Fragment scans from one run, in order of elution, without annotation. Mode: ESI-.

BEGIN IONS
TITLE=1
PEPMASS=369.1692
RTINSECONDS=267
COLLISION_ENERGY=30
201.1496 100
173.0466 6
155.1448 12
END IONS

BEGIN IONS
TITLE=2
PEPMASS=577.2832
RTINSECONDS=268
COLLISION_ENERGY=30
531.2828 43
399.2380 16
191.0539 15
179.0353 9
161.0460 19
161.0245 100
149.0449 30
143.0356 6
133.0300 4
131.0328 9
101.0222 8
END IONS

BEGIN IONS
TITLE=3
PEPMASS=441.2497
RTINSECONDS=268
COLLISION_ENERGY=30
103.1052 100
END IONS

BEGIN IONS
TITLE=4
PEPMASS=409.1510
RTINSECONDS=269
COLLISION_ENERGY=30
329.0662 8
314.1607 3
314.1416 3
314.0437 100
299.0201 55
271.0248 10
END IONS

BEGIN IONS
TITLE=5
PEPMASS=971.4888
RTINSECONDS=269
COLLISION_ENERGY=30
740.4706 3
441.2509 100
381.2260 9
239.1348 3
221.0677 10
161.0439 15
149.0447 7
END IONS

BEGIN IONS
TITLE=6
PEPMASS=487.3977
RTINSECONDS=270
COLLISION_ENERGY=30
161.0245 100
101.0233 95
END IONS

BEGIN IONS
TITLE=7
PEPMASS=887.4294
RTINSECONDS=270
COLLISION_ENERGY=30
713.3621 18
441.2480 100
357.1921 52
END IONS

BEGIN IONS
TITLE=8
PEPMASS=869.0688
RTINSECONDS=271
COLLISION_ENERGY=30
783.2039 3
527.0306 4
445.5368 2
445.0232 29
423.0393 100
343.0829 50
328.0616 3
END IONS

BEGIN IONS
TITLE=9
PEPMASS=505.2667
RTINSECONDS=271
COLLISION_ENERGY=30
161.0450 100
END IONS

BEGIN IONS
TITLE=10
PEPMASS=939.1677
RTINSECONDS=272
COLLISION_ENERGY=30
452.9852 3
423.1753 3
423.1538 2
423.0403 100
343.0822 26
END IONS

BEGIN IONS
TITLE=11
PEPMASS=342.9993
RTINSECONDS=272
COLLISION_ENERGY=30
328.0579 19
313.0355 100
298.0103 14
285.0447 15
242.0217 18
END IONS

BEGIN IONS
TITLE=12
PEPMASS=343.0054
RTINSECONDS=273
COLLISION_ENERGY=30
313.0363 100
285.0404 18
270.0253 19
242.0281 16
END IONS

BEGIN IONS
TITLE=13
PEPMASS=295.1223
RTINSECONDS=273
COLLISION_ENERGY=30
215.1659 100
END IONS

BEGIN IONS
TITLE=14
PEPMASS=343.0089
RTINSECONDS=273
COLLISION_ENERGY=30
313.0363 100
298.0125 11
285.0380 13
270.0177 16
254.0216 9
242.0238 14
241.0522 10
END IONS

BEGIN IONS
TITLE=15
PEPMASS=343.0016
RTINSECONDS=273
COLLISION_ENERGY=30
313.0352 100
298.0138 14
285.0384 15
270.0143 22
269.0437 18
257.0439 11
END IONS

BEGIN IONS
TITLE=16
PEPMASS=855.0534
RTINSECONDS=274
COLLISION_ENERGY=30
445.0234 50
431.0039 36
423.0397 100
409.0247 87
343.0808 61
329.0670 45
314.0435 16
END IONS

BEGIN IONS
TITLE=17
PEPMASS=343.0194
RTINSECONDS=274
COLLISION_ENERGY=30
328.0603 14
313.0353 100
298.0147 10
285.0360 12
270.0152 23
257.0461 22
242.0232 12
END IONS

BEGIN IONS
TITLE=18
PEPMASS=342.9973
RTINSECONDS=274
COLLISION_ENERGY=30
313.0356 100
285.0401 17
254.0208 17
242.0217 25
END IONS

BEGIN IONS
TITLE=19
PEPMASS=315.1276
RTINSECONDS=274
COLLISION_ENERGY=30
315.1281 100
170.9989 7
151.0074 23
END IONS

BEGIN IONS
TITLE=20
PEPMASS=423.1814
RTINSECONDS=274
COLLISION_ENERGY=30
343.0831 25
328.1856 2
328.0593 100
313.0357 76
285.0408 5
END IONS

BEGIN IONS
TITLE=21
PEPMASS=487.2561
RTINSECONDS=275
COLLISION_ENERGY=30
113.0231 100
END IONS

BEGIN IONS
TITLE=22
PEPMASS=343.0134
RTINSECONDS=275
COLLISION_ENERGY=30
313.0362 100
285.0404 21
242.0243 19
END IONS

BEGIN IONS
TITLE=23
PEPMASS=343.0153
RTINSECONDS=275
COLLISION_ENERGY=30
313.0349 100
298.0173 9
285.0398 23
270.0180 18
265.2364 10
254.0215 12
242.0240 21
END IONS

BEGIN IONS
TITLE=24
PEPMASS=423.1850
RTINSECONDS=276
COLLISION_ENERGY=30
343.0825 25
328.1849 2
328.0591 100
313.0355 73
285.0407 4
END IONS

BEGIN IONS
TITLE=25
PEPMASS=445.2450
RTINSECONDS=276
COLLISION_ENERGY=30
423.0390 100
END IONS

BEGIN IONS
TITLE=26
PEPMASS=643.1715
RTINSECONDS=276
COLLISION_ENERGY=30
643.1743 8
599.1808 25
519.2251 11
481.1380 15
437.1499 100
395.1435 8
299.0083 30
179.0346 6
161.0237 11
END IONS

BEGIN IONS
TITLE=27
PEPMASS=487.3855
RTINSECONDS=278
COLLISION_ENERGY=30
161.0254 100
112.3449 42
END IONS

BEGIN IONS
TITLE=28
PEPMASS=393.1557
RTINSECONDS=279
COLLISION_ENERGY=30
313.0722 22
298.0487 100
283.1219 2
283.0252 72
255.0299 12
END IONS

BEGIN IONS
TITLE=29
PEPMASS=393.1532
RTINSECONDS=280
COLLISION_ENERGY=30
313.0719 25
298.0485 100
283.1242 2
283.0250 71
282.9560 2
255.0300 13
END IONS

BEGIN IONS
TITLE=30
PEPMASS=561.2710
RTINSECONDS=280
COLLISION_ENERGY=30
561.2739 52
179.0356 16
161.0241 100
135.0457 9
133.0286 8
END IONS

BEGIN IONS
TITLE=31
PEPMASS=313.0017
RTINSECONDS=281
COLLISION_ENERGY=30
283.0264 100
255.0288 41
END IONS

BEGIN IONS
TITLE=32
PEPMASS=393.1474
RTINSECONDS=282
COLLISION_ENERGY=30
313.0721 25
298.1647 2
298.1484 2
298.0485 100
283.1296 4
283.0249 69
255.0301 13
END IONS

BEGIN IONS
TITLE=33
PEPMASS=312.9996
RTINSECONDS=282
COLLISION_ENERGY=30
298.0461 29
283.0249 100
255.0310 42
133.1266 7
END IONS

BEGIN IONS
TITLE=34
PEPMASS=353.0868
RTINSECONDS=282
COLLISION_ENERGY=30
191.0555 100
END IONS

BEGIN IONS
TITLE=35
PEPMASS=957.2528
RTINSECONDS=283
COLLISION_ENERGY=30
393.0285 100
313.0728 22
END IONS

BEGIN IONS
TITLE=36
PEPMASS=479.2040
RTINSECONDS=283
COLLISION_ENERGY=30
311.1879 9
293.1737 29
267.1963 100
256.9961 17
END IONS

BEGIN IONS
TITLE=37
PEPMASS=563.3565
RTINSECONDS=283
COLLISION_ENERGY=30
519.3356 2
519.2247 41
477.2136 6
381.0816 2
321.0621 3
179.0343 16
161.1006 3
161.0936 2
161.0242 100
135.0448 6
133.0291 8
END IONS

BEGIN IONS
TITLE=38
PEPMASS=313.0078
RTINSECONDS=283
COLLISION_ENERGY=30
283.0246 100
255.0287 60
END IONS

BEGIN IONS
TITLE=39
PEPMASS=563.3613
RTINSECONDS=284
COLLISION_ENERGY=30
519.2245 39
477.2134 4
381.0815 3
321.0630 3
179.0351 16
161.0242 100
135.0448 8
133.0284 7
END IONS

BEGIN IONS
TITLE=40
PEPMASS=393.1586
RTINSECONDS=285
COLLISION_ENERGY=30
313.0717 24
298.0486 100
283.1354 3
283.0250 74
255.0305 13
END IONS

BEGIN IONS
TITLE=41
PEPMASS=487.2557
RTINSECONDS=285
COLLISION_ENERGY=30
173.0477 100
END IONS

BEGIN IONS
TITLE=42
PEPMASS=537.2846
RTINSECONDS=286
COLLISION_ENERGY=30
375.2023 9
375.0693 100
179.0330 24
161.0259 15
135.0447 8
END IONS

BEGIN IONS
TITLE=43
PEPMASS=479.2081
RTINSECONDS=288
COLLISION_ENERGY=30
311.1892 26
293.1760 55
275.1671 11
267.1970 100
162.0272 24
161.0225 33
END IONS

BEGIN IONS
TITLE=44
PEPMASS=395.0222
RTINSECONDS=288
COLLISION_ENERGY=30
315.0824 9
315.0495 17
313.0714 16
300.0557 49
300.0291 23
298.0484 100
285.0311 16
283.0248 46
165.0189 29
END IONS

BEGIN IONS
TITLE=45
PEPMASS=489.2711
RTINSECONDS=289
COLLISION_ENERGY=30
161.0251 100
END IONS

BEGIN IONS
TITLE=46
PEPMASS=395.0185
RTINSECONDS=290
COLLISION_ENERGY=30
315.0527 43
313.0727 59
300.0562 53
300.0285 41
298.0488 100
285.0313 39
283.0258 96
165.0181 51
END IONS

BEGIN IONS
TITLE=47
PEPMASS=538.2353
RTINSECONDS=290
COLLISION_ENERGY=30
376.0764 67
173.0456 100
161.0249 86
END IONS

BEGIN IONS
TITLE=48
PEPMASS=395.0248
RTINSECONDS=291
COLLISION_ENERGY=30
300.0545 37
300.0267 54
298.0479 74
283.0258 64
193.0132 34
165.0210 100
END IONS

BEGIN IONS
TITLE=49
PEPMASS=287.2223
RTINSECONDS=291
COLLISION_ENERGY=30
287.2224 100
END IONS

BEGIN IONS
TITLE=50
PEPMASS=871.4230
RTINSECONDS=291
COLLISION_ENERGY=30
871.4229 100
711.0952 11
697.3708 23
292.5604 16
198.4416 6
END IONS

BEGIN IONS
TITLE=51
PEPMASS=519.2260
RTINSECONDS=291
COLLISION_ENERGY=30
519.2245 28
161.0242 100
END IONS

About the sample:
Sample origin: Ipomoea batatas
Acquired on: Shimadzu LCMS-9030
Study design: Leaf metabolite profiles of four sweet potato cultivars grown in a randomized block trial in South Africa were compared by untargeted LC-MS. The aim was to find biochemical differences between cultivars.
Extract: 80% methanol
Material: leaves
Method: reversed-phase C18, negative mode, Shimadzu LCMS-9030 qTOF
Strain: Bellevue
Sample: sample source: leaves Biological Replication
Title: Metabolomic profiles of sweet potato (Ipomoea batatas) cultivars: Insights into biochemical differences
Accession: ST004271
